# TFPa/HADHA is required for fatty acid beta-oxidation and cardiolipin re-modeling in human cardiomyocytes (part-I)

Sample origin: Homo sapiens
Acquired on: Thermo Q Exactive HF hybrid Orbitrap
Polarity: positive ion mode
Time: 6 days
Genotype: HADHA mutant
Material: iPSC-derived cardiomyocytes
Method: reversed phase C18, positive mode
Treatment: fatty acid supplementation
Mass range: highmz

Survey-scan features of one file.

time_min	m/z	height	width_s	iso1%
5.64	1895.370	3.4e5	5	83
5.64	1580.069	3.3e5	3	-
5.64	1928.870	3.1e5	5	150
5.64	1547.089	3.0e5	4	96
5.64	1895.872	3.0e5	6	63
5.64	1941.370	2.7e5	6	-
5.64	1534.588	2.6e5	4	89
5.64	1929.366	2.6e5	5	179
5.64	1953.360	2.5e5	4	87
5.64	1952.868	2.2e5	5	-
5.64	1557.575	2.1e5	4	-
5.64	1512.322	2.0e5	3	95
5.64	1606.081	1.8e5	4	58
5.64	1493.156	1.8e5	3	-
5.64	1947.357	1.6e5	4	85
5.64	1965.356	1.5e5	3	95
5.64	1951.363	1.5e5	5	-
5.64	1501.132	1.3e5	2	-
5.64	1949.870	1.1e5	5	-
5.64	1570.579	1.0e5	8	130
5.64	1883.364	9.3e4	7	177
5.64	1979.364	9.1e4	5	-
5.64	1581.584	8.2e4	2	222
5.65	1557.068	2.8e5	3	-
5.65	1961.865	1.6e5	4	-
5.65	1570.091	1.5e5	5	91
5.65	1969.371	1.0e5	6	85
5.65	1707.140	1.0e5	3	98
5.65	1979.878	8.0e4	3	74
5.65	1962.355	7.1e4	4	-
5.65	1976.355	6.5e4	4	-
5.66	1661.157	2.0e5	4	124
5.66	1522.597	1.5e5	3	87
5.66	1966.865	1.2e5	5	94
5.66	1526.597	7.7e4	9	-
5.66	1579.046	7.7e4	3	-
5.66	1684.144	6.5e4	3	-
5.66	1993.881	5.3e4	5	-
5.66	1628.959	4.8e4	3	-
5.67	1636.143	7.8e4	4	-
